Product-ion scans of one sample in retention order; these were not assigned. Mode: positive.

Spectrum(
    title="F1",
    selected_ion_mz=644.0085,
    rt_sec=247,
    mz_array=[644.0084, 641.0057, 131.0089, 622.0374, 602.0231, 429.3611, 640.8231, 137.0776, 455.2519, 641.5052, 180.9274, 419.1058, 603.7890, 185.0549, 213.0093, 226.9387, 422.9604, 440.8652],
    intensity_array=[100, 21, 7, 6, 6, 6, 6, 6, 6, 6, 5, 5, 5, 5, 5, 5, 5, 5]
)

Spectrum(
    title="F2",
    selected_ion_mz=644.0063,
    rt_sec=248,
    mz_array=[644.0047, 640.9998, 602.0245, 640.4778, 252.0255, 217.1208, 523.0223, 394.0236, 519.0322, 640.4281, 622.2242, 515.8130, 562.4512, 636.9207, 619.6781, 113.0716, 422.1050, 329.9671],
    intensity_array=[100, 14, 8, 7, 7, 7, 6, 6, 6, 6, 5, 5, 5, 5, 5, 5, 5, 5]
)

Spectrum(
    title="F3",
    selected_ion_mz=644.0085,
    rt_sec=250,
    mz_array=[644.0073, 602.0198, 124.9314, 339.0523, 118.0872, 640.9949, 641.3851, 489.2144, 429.1416, 525.2084, 592.9766, 245.1429, 585.3124, 641.0739, 309.0693, 485.2525, 170.9952, 251.0499],
    intensity_array=[100, 11, 8, 8, 8, 7, 7, 7, 7, 7, 6, 6, 6, 6, 6, 6, 5, 5]
)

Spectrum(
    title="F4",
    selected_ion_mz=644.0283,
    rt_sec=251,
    mz_array=[641.0082, 563.2242, 587.2624, 602.0184, 640.3508, 120.0828, 551.3887, 273.9741, 157.0261, 636.3193, 427.4533, 278.9596, 319.9914, 466.0470, 306.2431, 489.5427, 496.6053, 606.4979],
    intensity_array=[100, 51, 51, 49, 48, 47, 45, 42, 41, 41, 40, 39, 39, 39, 36, 36, 36, 36]
)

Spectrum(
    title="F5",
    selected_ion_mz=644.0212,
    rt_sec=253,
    mz_array=[602.0206, 640.9852, 503.8462, 86.0968, 603.0097, 136.0826, 264.0381, 170.0623, 412.0865, 611.7302, 404.6582, 499.9893, 250.9084, 541.9974, 202.0714, 424.8219, 495.4815, 129.1003],
    intensity_array=[100, 68, 67, 52, 49, 48, 47, 45, 44, 44, 43, 43, 41, 41, 40, 40, 40, 39]
)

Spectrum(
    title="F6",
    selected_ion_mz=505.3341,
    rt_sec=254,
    mz_array=[505.3408, 361.2732, 329.9662, 179.1461, 338.0735, 86.1011, 387.1780, 379.2225, 447.0036, 463.3127, 154.9883, 179.9933, 87.1020, 90.0549, 420.3769, 429.4737, 247.9062, 320.9969],
    intensity_array=[100, 18, 9, 9, 9, 8, 8, 8, 7, 7, 7, 7, 7, 7, 7, 7, 7, 6]
)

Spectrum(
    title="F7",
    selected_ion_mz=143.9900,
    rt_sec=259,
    mz_array=[84.9606, 122.0189, 102.9683, 121.9660, 125.9830, 104.0089, 120.9817, 127.0418, 121.9954, 85.0391, 108.0308, 99.0494, 125.0931, 116.9693, 101.9491, 138.9872, 132.9759, 126.9896],
    intensity_array=[100, 75, 37, 23, 20, 17, 14, 10, 10, 10, 8, 7, 6, 6, 6, 6, 5, 5]
)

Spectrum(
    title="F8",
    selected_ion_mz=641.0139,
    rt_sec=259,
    mz_array=[602.0158, 519.1901, 612.8915, 361.8141, 337.1086, 571.2666, 405.2591, 622.0253, 618.7155, 637.5975, 146.0994, 359.0029, 377.1621, 278.0781, 474.6944, 546.7440, 120.9913, 149.0132],
    intensity_array=[100, 60, 60, 57, 56, 56, 53, 51, 49, 49, 47, 47, 47, 46, 46, 46, 44, 44]
)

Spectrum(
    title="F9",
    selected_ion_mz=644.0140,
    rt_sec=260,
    mz_array=[644.0087, 640.9965, 597.0529, 311.9936, 602.0174, 641.3246, 86.0957, 301.1442, 463.0535, 492.2045, 624.8063, 252.9868, 557.2685, 87.0751, 132.0792, 455.0973, 437.5344, 502.9822],
    intensity_array=[100, 38, 15, 11, 11, 10, 10, 10, 10, 10, 10, 9, 9, 9, 9, 9, 9, 9]
)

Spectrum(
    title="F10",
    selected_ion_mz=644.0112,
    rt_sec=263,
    mz_array=[644.0087, 641.0049, 611.8267, 180.0851, 602.0084, 378.1823, 603.5224, 637.1038, 318.0064, 642.1116, 267.9165, 331.8709, 622.2607, 132.1016, 601.8381, 161.0659, 215.0093, 231.1034],
    intensity_array=[100, 16, 13, 11, 10, 9, 9, 9, 9, 9, 8, 8, 8, 8, 8, 7, 7, 7]
)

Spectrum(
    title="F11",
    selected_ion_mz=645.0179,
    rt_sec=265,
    mz_array=[645.0166, 129.1018, 609.3060, 359.2559, 540.7917, 360.8530, 412.0792, 581.8109, 636.8607, 102.0682, 643.3069, 468.0567, 580.9847, 595.8652, 324.1320, 473.5235, 602.2407, 555.5961],
    intensity_array=[100, 76, 65, 63, 55, 53, 45, 42, 42, 41, 41, 40, 40, 40, 38, 38, 38, 37]
)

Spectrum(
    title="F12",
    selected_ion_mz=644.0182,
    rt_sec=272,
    mz_array=[644.0164, 641.0201, 546.3461, 638.2962, 452.4208, 619.2947, 620.1024, 229.1130, 418.1617, 207.0049, 266.0949, 298.8330, 133.9662, 256.8981, 337.0030, 339.2410, 88.0407, 99.9869],
    intensity_array=[100, 15, 14, 13, 12, 12, 11, 10, 10, 10, 10, 10, 10, 9, 9, 9, 9, 9]
)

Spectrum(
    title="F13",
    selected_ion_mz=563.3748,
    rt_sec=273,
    mz_array=[563.3774, 561.2396, 339.9036, 181.0133, 557.9377, 184.0707, 313.2317, 84.0818, 215.1326, 365.0004, 553.3021, 500.1482, 380.0437, 405.6791, 434.9534, 278.1465, 315.1213, 504.9743],
    intensity_array=[100, 5, 5, 5, 5, 5, 5, 4, 4, 4, 4, 4, 4, 4, 4, 4, 4, 4]
)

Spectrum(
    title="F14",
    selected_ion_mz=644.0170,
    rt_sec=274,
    mz_array=[644.0143, 602.0301, 641.5036, 640.9991, 228.9335, 342.0692, 622.0167, 642.3471, 492.5002, 601.0380, 623.0350, 641.7415, 227.9640, 412.4573, 630.9991, 160.9219, 305.0275, 544.1199],
    intensity_array=[100, 13, 10, 9, 8, 7, 7, 7, 7, 7, 7, 7, 7, 6, 6, 6, 6, 6]
)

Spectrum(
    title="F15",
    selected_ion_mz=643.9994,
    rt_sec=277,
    mz_array=[641.0060, 614.0276, 129.1003, 604.0347, 641.0875, 462.3122, 532.9354, 581.5731, 170.0648, 226.8567, 601.6755, 618.3412, 231.9262, 487.2807, 538.9609, 622.0319, 368.7682, 563.7997],
    intensity_array=[100, 66, 60, 53, 53, 49, 49, 49, 46, 44, 44, 44, 43, 43, 43, 43, 41, 41]
)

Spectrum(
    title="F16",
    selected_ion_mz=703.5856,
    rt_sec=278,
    mz_array=[184.0760, 644.0120, 86.1000, 186.0784, 468.8715, 217.1378, 518.4813, 701.5908, 492.9436, 454.7787, 623.7203, 684.3607, 315.1289, 379.9736, 419.9098, 113.0041, 313.9458, 202.9750],
    intensity_array=[100, 22, 14, 11, 10, 9, 9, 9, 9, 8, 8, 8, 7, 7, 7, 7, 7, 7]
)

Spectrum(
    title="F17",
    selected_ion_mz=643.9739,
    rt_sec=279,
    mz_array=[602.0190, 641.0203, 641.6400, 641.3458, 260.2419, 640.5465, 526.1176, 474.9527, 129.0359, 636.8402, 638.0077, 132.1035, 544.6343, 248.0825, 364.0351, 539.2028, 575.2272, 242.0234],
    intensity_array=[100, 85, 57, 56, 54, 54, 49, 46, 44, 44, 44, 43, 42, 40, 40, 40, 40, 39]
)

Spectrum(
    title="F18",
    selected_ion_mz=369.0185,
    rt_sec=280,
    mz_array=[247.9334, 358.0075, 243.9389, 212.9186, 248.0860, 305.0190, 360.0102, 284.7265, 243.2122, 288.7011, 324.0145, 137.0415, 340.0339, 179.0040, 233.9092, 243.8591, 253.9142, 344.1901],
    intensity_array=[100, 100, 95, 82, 75, 65, 55, 52, 49, 49, 49, 48, 48, 46, 46, 46, 46, 46]
)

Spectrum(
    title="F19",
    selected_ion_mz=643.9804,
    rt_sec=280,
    mz_array=[602.0246, 603.0302, 318.0977, 129.1036, 167.9979, 622.0218, 503.2848, 174.9152, 416.0946, 586.8583, 619.0284, 641.8312, 303.0061, 331.9635, 359.1314, 202.9254, 402.9399, 532.7957],
    intensity_array=[100, 53, 52, 49, 44, 44, 42, 41, 40, 40, 40, 40, 38, 37, 37, 36, 36, 36]
)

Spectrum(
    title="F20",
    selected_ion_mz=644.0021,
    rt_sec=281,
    mz_array=[644.0115, 641.0040, 622.0276, 552.0485, 120.0793, 402.1221, 352.9392, 466.8872, 584.4561, 222.0045, 641.3884, 642.4492, 368.8867, 533.1030, 149.0180, 240.0292, 289.9836, 629.8090],
    intensity_array=[100, 15, 13, 11, 11, 9, 9, 8, 8, 7, 7, 7, 7, 7, 6, 6, 6, 6]
)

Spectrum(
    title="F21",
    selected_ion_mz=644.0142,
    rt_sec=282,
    mz_array=[644.0182, 118.0831, 640.9304, 550.9503, 162.9182, 602.0049, 246.9205, 101.0721, 541.0952, 157.0197, 292.8734, 300.7401, 337.0122, 642.3342, 199.0367, 502.4930, 467.0042, 247.9342],
    intensity_array=[100, 9, 9, 9, 8, 8, 8, 8, 7, 7, 7, 7, 7, 7, 7, 7, 7, 6]
)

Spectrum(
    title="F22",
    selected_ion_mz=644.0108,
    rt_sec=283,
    mz_array=[644.0096, 640.9961, 579.0372, 602.0349, 129.1079, 622.0410, 642.2330, 510.7089, 388.1998, 343.2040, 542.7811, 598.8347, 641.1376, 498.1695, 534.2332, 178.0619, 187.1492, 589.1543],
    intensity_array=[100, 16, 14, 12, 11, 11, 11, 11, 11, 10, 10, 10, 10, 9, 9, 9, 9, 8]
)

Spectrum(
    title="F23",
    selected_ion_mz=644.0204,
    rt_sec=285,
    mz_array=[601.9988, 623.0411, 141.0150, 453.7469, 252.9281, 475.2520, 577.9598, 378.2006, 613.2505, 270.8796, 428.4964, 382.2311, 447.9215, 518.6039, 233.1623, 463.2346, 512.1721, 582.2843],
    intensity_array=[100, 98, 88, 81, 74, 74, 74, 72, 70, 65, 65, 63, 63, 63, 60, 60, 60, 60]
)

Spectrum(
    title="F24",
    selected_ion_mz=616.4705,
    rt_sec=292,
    mz_array=[245.9375, 540.0054, 393.9720, 243.9413, 477.9921, 289.9435, 475.9933, 287.9440, 413.9801, 247.9309, 351.9618, 246.9242, 254.9249, 558.0150, 331.9591, 329.9610, 285.9528, 291.9366],
    intensity_array=[100, 73, 67, 61, 58, 50, 48, 46, 44, 43, 40, 37, 34, 34, 33, 32, 32, 30]
)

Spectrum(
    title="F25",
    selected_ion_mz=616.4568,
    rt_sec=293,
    mz_array=[540.0063, 245.9381, 287.9472, 331.9519, 247.9321, 393.9720, 558.0130, 311.9460, 243.9416, 477.9895, 289.9406, 475.9861, 246.9186, 267.9386, 455.9893, 290.9256, 309.9484, 285.9533],
    intensity_array=[100, 91, 71, 70, 68, 66, 55, 54, 54, 48, 46, 43, 42, 35, 35, 34, 34, 29]
)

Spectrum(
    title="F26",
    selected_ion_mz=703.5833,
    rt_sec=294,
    mz_array=[184.0728, 703.5756, 644.0171, 185.0768, 622.0190, 701.5583, 373.0205, 360.1602, 297.8615, 298.9107, 159.0886, 187.1092, 339.1080, 519.1035, 625.1145, 249.0514, 487.0646, 551.4439],
    intensity_array=[100, 40, 32, 10, 5, 5, 4, 4, 4, 4, 4, 4, 3, 3, 3, 3, 3, 3]
)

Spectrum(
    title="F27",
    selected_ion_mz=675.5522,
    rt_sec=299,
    mz_array=[184.0741, 675.5474, 489.8904, 189.1209, 290.9110, 104.1129, 622.0244, 602.0215, 86.0980, 344.0970, 398.2771, 493.2106, 393.1125, 618.8264, 303.1759, 549.7413, 136.0776, 536.5562],
    intensity_array=[100, 62, 13, 13, 11, 11, 10, 10, 10, 10, 10, 10, 10, 10, 9, 9, 8, 8]
)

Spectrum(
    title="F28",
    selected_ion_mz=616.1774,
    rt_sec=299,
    mz_array=[245.9366, 331.9494, 540.0068, 247.9307, 243.9395, 269.9362, 267.9414, 393.9758, 289.9417, 246.9201, 476.0013, 477.9877, 309.9511, 413.9767, 274.9326, 349.9601, 212.9178, 250.9147],
    intensity_array=[100, 50, 45, 41, 41, 40, 40, 39, 39, 35, 33, 33, 30, 27, 27, 26, 23, 23]
)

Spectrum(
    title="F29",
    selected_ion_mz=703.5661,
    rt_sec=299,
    mz_array=[184.0724, 644.0125, 185.0824, 622.0431, 645.0246, 701.5535, 488.7603, 124.9993, 496.5417, 643.9415, 157.1022, 624.8125, 139.0175, 694.1341, 369.9968, 569.9565, 256.0572, 651.1125],
    intensity_array=[100, 29, 9, 6, 5, 5, 4, 4, 4, 4, 4, 4, 3, 3, 3, 3, 3, 3]
)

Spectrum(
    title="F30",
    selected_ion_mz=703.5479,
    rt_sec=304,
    mz_array=[184.0744, 644.0229, 185.0761, 701.5627, 645.0156, 124.9998, 253.1055, 86.1030, 338.1114, 531.1695, 125.0350, 507.4912, 397.0099, 577.7087, 641.5275, 258.9665, 136.0753, 390.0180],
    intensity_array=[100, 13, 9, 6, 5, 4, 3, 3, 3, 3, 3, 3, 3, 3, 3, 3, 2, 2]
)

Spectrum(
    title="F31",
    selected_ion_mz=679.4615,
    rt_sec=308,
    mz_array=[679.4612, 184.0723, 614.0345, 422.7320, 676.5502, 231.1650, 676.7714, 677.5363, 338.0940, 677.5781, 263.2057, 282.8898, 372.1320, 343.1141, 623.3364, 212.9893, 374.9907, 143.0496],
    intensity_array=[100, 27, 7, 6, 6, 5, 5, 5, 4, 4, 4, 4, 4, 4, 4, 4, 4, 4]
)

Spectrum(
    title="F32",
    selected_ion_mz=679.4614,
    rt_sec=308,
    mz_array=[679.4580, 184.0727, 676.5490, 337.1054, 365.1473, 677.5147, 675.5388, 313.1280, 507.2019, 622.0236, 433.7306, 639.7230, 346.1971, 421.2424, 531.0552, 326.9362, 374.7209, 378.9187],
    intensity_array=[100, 28, 7, 5, 4, 2, 2, 2, 2, 2, 2, 2, 2, 2, 2, 2, 2, 2]
)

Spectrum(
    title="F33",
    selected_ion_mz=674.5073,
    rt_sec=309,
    mz_array=[184.0740, 125.0005, 674.4999, 557.1658, 361.2742, 565.1973, 117.0889, 637.3478, 198.0767, 513.4232, 622.0441, 136.0786, 243.0543, 469.1997, 138.0556, 314.8396, 640.8118, 381.2223],
    intensity_array=[100, 16, 13, 8, 7, 7, 7, 6, 6, 6, 6, 6, 6, 6, 6, 6, 6, 5]
)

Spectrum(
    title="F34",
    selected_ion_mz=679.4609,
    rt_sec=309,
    mz_array=[679.4604, 184.0743, 676.5313, 677.5776, 365.1463, 323.2629, 462.5336, 676.8035, 145.1007, 168.9731, 349.1992, 675.4615, 264.2710, 364.4288, 619.1518, 658.4914, 358.9757, 547.0136],
    intensity_array=[100, 12, 8, 5, 3, 3, 3, 3, 2, 2, 2, 2, 2, 2, 2, 2, 2, 2]
)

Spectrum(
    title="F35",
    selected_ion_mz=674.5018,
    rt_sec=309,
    mz_array=[184.0730, 185.0793, 523.0375, 644.2538, 407.0547, 613.3074, 657.4852, 480.4921, 600.8674, 175.1314, 334.2692, 403.6600, 636.0793, 654.9270, 84.0812, 213.1588, 533.1569, 190.1001],
    intensity_array=[100, 12, 7, 7, 7, 6, 6, 6, 5, 5, 5, 5, 5, 5, 5, 5, 5, 4]
)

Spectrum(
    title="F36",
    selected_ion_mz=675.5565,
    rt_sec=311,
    mz_array=[184.0736, 675.5497, 185.0749, 673.5985, 446.9914, 186.0789, 284.0639, 621.1427, 583.1538, 175.1421, 494.5883, 86.0956, 104.1028, 359.0630, 287.1703, 532.4997, 618.5210, 233.1816],
    intensity_array=[100, 30, 18, 11, 9, 9, 9, 9, 8, 8, 8, 8, 8, 8, 7, 7, 7, 7]
)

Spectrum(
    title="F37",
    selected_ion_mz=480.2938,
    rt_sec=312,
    mz_array=[339.2893, 337.2718, 340.2928, 339.2325, 245.1524, 478.2066, 377.0152, 129.1144, 136.0766, 382.7576, 136.0112, 132.1047, 310.2725, 339.1810, 205.0956, 225.0015, 401.1385, 143.0453],
    intensity_array=[100, 32, 30, 17, 17, 16, 14, 11, 11, 11, 10, 10, 10, 10, 9, 9, 9, 9]
)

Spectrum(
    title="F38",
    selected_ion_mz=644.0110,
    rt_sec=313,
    mz_array=[644.0068, 641.0021, 641.9975, 560.8412, 582.0061, 371.2617, 401.1894, 622.0599, 287.9037, 570.0085, 616.7953, 278.1461, 498.8499, 554.3035, 632.9724, 641.5310, 206.9317, 276.0145],
    intensity_array=[100, 15, 11, 10, 10, 10, 10, 10, 9, 9, 9, 9, 8, 8, 8, 8, 8, 8]
)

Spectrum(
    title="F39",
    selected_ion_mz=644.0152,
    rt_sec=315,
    mz_array=[644.0083, 640.9919, 424.2251, 602.0233, 304.9867, 120.0845, 640.8665, 527.4110, 360.9877, 277.9750, 495.0023, 640.9182, 115.0531, 413.9889, 450.1139, 265.1074, 635.9166, 169.0887],
    intensity_array=[100, 10, 10, 10, 8, 8, 8, 7, 7, 7, 6, 6, 6, 6, 5, 5, 5, 5]
)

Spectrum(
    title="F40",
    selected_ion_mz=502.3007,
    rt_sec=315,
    mz_array=[361.2737, 362.2769, 363.2917, 342.9700, 185.1379, 466.1848, 410.7197, 361.2306, 335.1671, 130.9966, 177.1608, 213.0831, 220.9000, 255.1412, 185.0353, 433.0426, 172.9510, 313.7043],
    intensity_array=[100, 29, 18, 10, 9, 9, 8, 8, 8, 7, 7, 7, 7, 7, 7, 7, 7, 7]
)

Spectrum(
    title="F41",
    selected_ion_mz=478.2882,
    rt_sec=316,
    mz_array=[339.2893, 337.2737, 338.2834, 340.3056, 378.6580, 339.2249, 77.0151, 340.2803, 140.9152, 191.1164, 216.0574, 413.8052, 255.1115, 87.0527, 149.1377, 255.1304, 325.2054, 418.0612],
    intensity_array=[100, 69, 13, 8, 7, 6, 6, 6, 6, 6, 6, 6, 5, 5, 5, 5, 5, 5]
)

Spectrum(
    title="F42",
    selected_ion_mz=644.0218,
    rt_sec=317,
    mz_array=[641.0051, 641.5060, 410.1715, 641.0518, 562.9220, 257.1661, 551.3475, 87.1017, 134.0018, 582.5157, 622.0415, 441.3146, 621.5276, 502.8694, 185.0919, 273.0157, 310.1902, 349.0229],
    intensity_array=[100, 43, 41, 41, 40, 39, 35, 32, 31, 31, 29, 28, 28, 27, 25, 25, 25, 25]
)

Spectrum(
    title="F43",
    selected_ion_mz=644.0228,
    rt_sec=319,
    mz_array=[640.9977, 184.0730, 641.5018, 586.4092, 640.7267, 396.2520, 608.6606, 213.0992, 437.9136, 577.9675, 581.2311, 611.3555, 364.1663, 513.9384, 500.1945, 378.7883, 443.1585, 569.5706],
    intensity_array=[100, 93, 45, 44, 43, 42, 42, 40, 40, 40, 40, 39, 38, 38, 36, 35, 34, 34]
)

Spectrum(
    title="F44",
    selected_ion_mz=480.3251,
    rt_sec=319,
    mz_array=[339.2923, 337.2761, 340.2972, 306.2788, 301.1429, 439.6506, 478.5476, 413.9458, 101.0608, 216.0535, 453.5260, 118.9954, 175.1305, 341.2936, 434.7509, 443.9261, 224.9603, 226.1206],
    intensity_array=[100, 55, 40, 13, 12, 10, 9, 9, 8, 8, 8, 7, 7, 7, 7, 7, 7, 7]
)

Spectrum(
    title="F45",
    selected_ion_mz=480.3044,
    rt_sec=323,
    mz_array=[339.2885, 337.2763, 340.2927, 480.2982, 135.1158, 278.7637, 83.0869, 432.2055, 114.9186, 341.3011, 354.9787, 478.2731, 308.2882, 123.1226, 153.1249, 420.0057, 341.2675, 430.9999],
    intensity_array=[100, 20, 18, 4, 4, 4, 4, 4, 3, 3, 3, 3, 3, 3, 3, 3, 3, 3]
)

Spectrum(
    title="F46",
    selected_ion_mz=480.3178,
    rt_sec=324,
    mz_array=[339.2919, 337.2742, 340.2929, 341.2896, 265.2600, 339.2387, 338.2773, 81.0706, 457.1241, 139.1063, 441.0214, 308.2856, 356.9954, 409.2776, 132.1014, 179.0894, 451.1959, 478.3020],
    intensity_array=[100, 57, 46, 10, 7, 7, 6, 5, 5, 5, 5, 5, 5, 4, 4, 4, 4, 4]
)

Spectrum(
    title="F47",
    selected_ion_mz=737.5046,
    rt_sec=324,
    mz_array=[737.5013, 184.0737, 735.7847, 576.6519, 734.1721, 554.2042, 385.7911, 632.4152, 395.1334, 644.0092, 169.0252, 214.0809, 710.9550, 694.8425, 700.3773, 120.0759, 399.4788, 498.8211],
    intensity_array=[100, 13, 10, 9, 8, 7, 7, 7, 6, 6, 6, 6, 6, 6, 6, 6, 6, 6]
)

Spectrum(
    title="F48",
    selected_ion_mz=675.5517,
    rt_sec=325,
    mz_array=[184.0719, 675.5442, 124.9987, 481.7724, 613.3950, 365.1340, 185.0749, 637.1541, 369.2138, 569.9828, 141.0969, 605.8444, 473.7000, 581.6584, 507.7747, 563.0004, 623.0373, 647.9219],
    intensity_array=[100, 33, 14, 11, 7, 7, 7, 7, 6, 6, 6, 6, 6, 6, 5, 5, 5, 5]
)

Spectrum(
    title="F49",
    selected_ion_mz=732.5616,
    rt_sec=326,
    mz_array=[184.0735, 631.3779, 120.0823, 137.9892, 191.1811, 233.1765, 313.2443, 352.1437, 162.9427, 679.9810, 307.0103, 449.1760, 135.0036, 181.0931, 449.2295, 468.9262, 730.5148, 214.0856],
    intensity_array=[100, 41, 40, 31, 29, 29, 29, 29, 26, 26, 25, 25, 25, 25, 25, 25, 25, 24]
)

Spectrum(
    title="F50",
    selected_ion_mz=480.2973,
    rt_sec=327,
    mz_array=[339.2878, 337.2741, 340.3025, 338.2740, 398.1624, 381.0955, 403.0316, 265.2589, 135.1166, 308.2966, 260.8574, 269.1515, 147.1244, 247.2474, 121.0987, 86.0943, 93.0715, 446.1367],
    intensity_array=[100, 24, 14, 13, 9, 6, 6, 6, 5, 5, 5, 5, 5, 5, 5, 4, 4, 4]
)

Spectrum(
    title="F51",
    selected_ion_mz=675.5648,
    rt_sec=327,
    mz_array=[184.0734, 185.0757, 86.0978, 125.0020, 552.2205, 138.0593, 376.9656, 627.3826, 632.9090, 427.9480, 570.5227, 666.8175, 630.3228, 198.0615, 358.6601, 479.0242, 279.9821, 313.1799],
    intensity_array=[100, 16, 10, 9, 8, 7, 5, 4, 4, 4, 4, 4, 4, 4, 4, 4, 3, 3]
)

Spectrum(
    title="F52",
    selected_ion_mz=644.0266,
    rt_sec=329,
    mz_array=[184.0730, 185.0737, 268.8786, 285.3077, 546.9524, 316.0622, 610.7357, 279.0402, 602.1235, 313.2000, 434.0633, 380.7584, 124.9970, 129.1059, 364.7644, 445.1965, 640.9984, 555.9162],
    intensity_array=[100, 64, 64, 53, 52, 50, 48, 47, 47, 45, 45, 44, 42, 42, 42, 41, 41, 39]
)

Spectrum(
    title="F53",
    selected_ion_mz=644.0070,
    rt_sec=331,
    mz_array=[644.0110, 317.0605, 588.8418, 163.0910, 481.9691, 586.2488, 183.0118, 579.0153, 536.9030, 545.8123, 155.0386, 279.9713, 356.1466, 484.1379, 333.1733, 392.1618, 568.4827, 138.0691],
    intensity_array=[100, 15, 13, 12, 10, 10, 9, 9, 9, 9, 8, 8, 8, 8, 8, 8, 8, 7]
)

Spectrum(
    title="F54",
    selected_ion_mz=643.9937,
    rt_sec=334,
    mz_array=[159.1066, 328.0091, 184.0713, 337.1130, 625.3156, 601.2836, 642.3345, 567.1423, 328.1230, 340.1243, 340.7684, 510.2560, 577.9937, 296.0266, 601.9888, 602.6895, 101.0743, 363.2953],
    intensity_array=[100, 78, 71, 67, 65, 64, 62, 55, 53, 53, 51, 51, 51, 49, 49, 49, 47, 47]
)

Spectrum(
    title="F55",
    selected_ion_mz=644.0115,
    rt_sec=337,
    mz_array=[644.0128, 169.0507, 520.0196, 355.2202, 465.0955, 534.2335, 596.0345, 480.1041, 605.9557, 634.0219, 578.7759, 598.9175, 214.0554, 322.9420, 287.9555, 378.2863, 262.1331, 299.0552],
    intensity_array=[100, 11, 11, 10, 9, 9, 9, 8, 8, 8, 8, 8, 8, 8, 7, 7, 7, 7]
)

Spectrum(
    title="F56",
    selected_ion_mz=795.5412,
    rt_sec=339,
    mz_array=[795.5415, 609.3226, 734.8027, 792.1349, 318.1664, 396.1900, 195.0876, 696.0767, 309.2856, 436.2258, 227.1734, 710.0590, 341.3049, 314.0960, 445.2566, 787.9447, 356.1978, 399.2283],
    intensity_array=[100, 10, 9, 9, 8, 8, 7, 7, 7, 7, 7, 7, 7, 6, 6, 6, 6, 6]
)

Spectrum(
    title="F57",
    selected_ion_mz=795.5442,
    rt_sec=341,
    mz_array=[795.5432, 542.4910, 735.0186, 249.1500, 561.7610, 655.2671, 725.5632, 313.2779, 777.7634, 792.5023, 184.0742, 386.2800, 729.9326, 731.9214, 793.5251, 152.0439, 792.6019, 117.0876],
    intensity_array=[100, 5, 5, 4, 4, 4, 4, 4, 4, 4, 3, 3, 3, 3, 3, 3, 3, 3]
)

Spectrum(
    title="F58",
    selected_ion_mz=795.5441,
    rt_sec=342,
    mz_array=[795.5439, 184.0729, 725.5646, 122.0288, 468.4373, 706.2806, 719.4502, 588.8336, 720.2943, 734.7940, 391.8829, 605.1276, 703.4426, 729.9405, 293.9678, 365.1523, 436.7575, 366.0889],
    intensity_array=[100, 7, 4, 3, 3, 3, 3, 3, 3, 3, 3, 3, 3, 3, 3, 3, 3, 2]
)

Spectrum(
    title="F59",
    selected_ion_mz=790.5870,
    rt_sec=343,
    mz_array=[184.0696, 670.0070, 631.5518, 138.0477, 331.1342, 444.2193, 534.2949, 480.0562, 600.5131, 771.6660, 198.9674, 729.4031, 159.1378, 633.7267, 290.0505, 567.3645, 181.0697, 194.0923],
    intensity_array=[100, 49, 38, 36, 36, 36, 36, 35, 33, 33, 31, 31, 30, 30, 29, 29, 27, 27]
)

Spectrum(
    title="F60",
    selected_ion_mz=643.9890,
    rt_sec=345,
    mz_array=[497.9865, 641.3411, 183.0108, 280.0023, 236.2384, 507.3756, 397.0859, 137.0448, 620.8097, 549.7206, 552.9196, 628.4040, 244.0650, 640.9999, 211.1229, 419.1604, 312.0095, 246.9951],
    intensity_array=[100, 92, 81, 75, 71, 69, 67, 63, 63, 62, 62, 62, 60, 60, 58, 58, 54, 52]
)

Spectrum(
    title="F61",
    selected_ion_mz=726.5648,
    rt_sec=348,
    mz_array=[724.5279, 184.0748, 361.2767, 723.0350, 666.4907, 542.4869, 543.4897, 203.1857, 162.9448, 362.2774, 196.1187, 667.4987, 418.2998, 661.2461, 463.7663, 334.7013, 650.8618, 690.6628],
    intensity_array=[100, 99, 82, 49, 48, 46, 43, 36, 35, 35, 30, 28, 27, 27, 26, 25, 25, 25]
)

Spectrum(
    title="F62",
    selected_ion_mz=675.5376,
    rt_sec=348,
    mz_array=[184.0718, 675.5464, 185.0697, 184.1208, 125.0001, 622.0245, 538.7929, 204.0799, 158.9637, 364.2421, 120.0770, 656.1029, 268.2604, 628.0069, 420.4514, 431.2827, 623.0157, 650.0582],
    intensity_array=[100, 18, 5, 4, 4, 3, 3, 3, 3, 3, 3, 3, 2, 2, 2, 2, 2, 2]
)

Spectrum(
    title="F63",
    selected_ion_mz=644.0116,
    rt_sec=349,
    mz_array=[644.0057, 184.0821, 576.2241, 622.5416, 283.0655, 400.7410, 160.0903, 609.5332, 283.2897, 309.7358, 593.7783, 641.2070, 97.0929, 294.1801, 282.8699, 407.6643, 441.8115, 462.8320],
    intensity_array=[100, 14, 14, 11, 11, 9, 9, 9, 8, 8, 8, 8, 8, 8, 7, 7, 7, 7]
)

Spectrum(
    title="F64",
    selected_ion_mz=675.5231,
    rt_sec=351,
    mz_array=[184.0728, 125.0029, 185.0767, 104.1060, 216.1220, 507.3761, 86.0962, 324.6774, 184.0442, 269.0168, 198.9688, 551.7382, 371.9206, 459.4483, 536.5409, 646.0823, 408.2990, 454.8518],
    intensity_array=[100, 7, 7, 5, 4, 4, 4, 4, 3, 3, 3, 3, 3, 3, 3, 3, 3, 3]
)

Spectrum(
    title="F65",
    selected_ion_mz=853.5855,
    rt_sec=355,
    mz_array=[853.5778, 371.2623, 509.2057, 699.6245, 344.9188, 257.1914, 498.2833, 778.3702, 397.7675, 553.5802, 411.9654, 530.2258, 633.0729, 847.7959, 851.3678, 334.0250, 256.9626, 408.4390],
    intensity_array=[100, 13, 12, 11, 9, 9, 9, 9, 8, 8, 8, 8, 8, 8, 8, 7, 7, 7]
)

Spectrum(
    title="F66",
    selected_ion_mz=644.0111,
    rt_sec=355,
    mz_array=[644.0098, 635.4234, 272.1781, 417.7176, 640.9980, 371.2465, 207.0568, 578.2534, 128.0788, 641.5351, 630.0075, 480.0870, 540.0276, 611.7383, 642.3919, 317.0601, 136.9176, 303.0314],
    intensity_array=[100, 15, 11, 10, 10, 10, 10, 10, 9, 9, 9, 9, 8, 8, 8, 8, 8, 8]
)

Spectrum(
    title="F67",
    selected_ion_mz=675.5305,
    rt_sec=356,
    mz_array=[184.0731, 124.9993, 478.7652, 83.0892, 86.0946, 157.1576, 185.0766, 272.8730, 622.0550, 385.0924, 673.9775, 364.0013],
    intensity_array=[100, 14, 3, 3, 3, 3, 3, 2, 2, 2, 2, 2]
)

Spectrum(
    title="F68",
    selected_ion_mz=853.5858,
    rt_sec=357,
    mz_array=[853.5844, 184.0753, 421.2164, 224.0551, 850.7286, 364.0943, 833.1735, 167.9781, 118.0917, 462.0534, 320.1834, 355.1521, 398.7490, 579.8743, 615.9781, 829.9822, 226.0690, 387.1122],
    intensity_array=[100, 17, 9, 9, 8, 7, 7, 7, 7, 7, 6, 6, 6, 6, 6, 6, 6, 6]
)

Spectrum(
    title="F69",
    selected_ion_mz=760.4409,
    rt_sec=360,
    mz_array=[184.0731, 204.0889, 274.0945, 366.1367, 138.0552, 264.2679, 265.2745, 756.5436, 168.0631, 275.1135, 757.5471, 292.0977, 522.5174, 282.2811, 603.6887, 132.0781, 214.0564, 453.1575],
    intensity_array=[100, 41, 34, 21, 20, 17, 17, 17, 17, 15, 15, 15, 15, 13, 13, 12, 12, 12]
)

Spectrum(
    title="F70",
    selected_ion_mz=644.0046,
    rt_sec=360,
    mz_array=[644.0125, 184.0744, 399.2541, 193.0420, 288.0002, 255.1450, 286.9452, 354.0685, 361.2152, 218.8777, 602.0505, 129.1038, 206.9973, 373.1248, 383.0481, 223.0532, 622.9723, 384.8730],
    intensity_array=[100, 19, 11, 10, 10, 9, 9, 9, 9, 9, 9, 8, 8, 8, 8, 8, 8, 8]
)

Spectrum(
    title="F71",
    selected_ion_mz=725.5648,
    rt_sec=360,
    mz_array=[725.5591, 184.0773, 583.5061, 542.4939, 146.9841, 723.5314, 361.2709, 364.2566, 666.4837, 722.5272, 370.9755, 502.4940, 664.2875, 155.1425, 331.9122, 131.0843, 703.1299, 113.0954],
    intensity_array=[100, 46, 39, 25, 25, 22, 21, 20, 18, 18, 17, 16, 14, 12, 12, 11, 11, 11]
)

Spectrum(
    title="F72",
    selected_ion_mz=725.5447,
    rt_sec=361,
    mz_array=[361.2773, 184.0734, 542.4911, 666.4776, 583.5001, 359.2654, 362.2824, 543.4993, 146.9807, 723.5395, 584.5187, 304.1220, 281.2727, 665.4944, 329.8935, 484.2894, 503.4975, 667.4883],
    intensity_array=[100, 64, 61, 53, 36, 32, 21, 20, 20, 20, 19, 17, 16, 16, 16, 16, 15, 14]
)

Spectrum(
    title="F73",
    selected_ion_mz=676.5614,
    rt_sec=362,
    mz_array=[184.0741, 185.0773, 186.0767, 184.0436, 535.4777, 86.1008, 673.5202, 125.0012, 602.9180, 183.9609, 494.6974, 517.2256, 300.2608, 610.9409, 183.7988, 548.2913, 441.9695],
    intensity_array=[100, 12, 5, 5, 5, 4, 3, 3, 3, 3, 2, 2, 2, 2, 2, 2, 2]
)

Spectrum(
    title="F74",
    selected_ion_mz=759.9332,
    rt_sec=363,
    mz_array=[184.0704, 204.0869, 264.2683, 366.1378, 274.0923, 756.5449, 292.1033, 168.0668, 138.0549, 757.5734, 197.0427, 462.2377, 549.5364, 367.1342, 742.7601, 615.2578, 657.2500, 675.8953],
    intensity_array=[100, 45, 40, 38, 28, 22, 21, 19, 17, 17, 13, 13, 13, 12, 11, 9, 9, 9]
)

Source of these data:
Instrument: impact
Run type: blank
Method: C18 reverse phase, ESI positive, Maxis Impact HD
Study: Malawi Legume Study
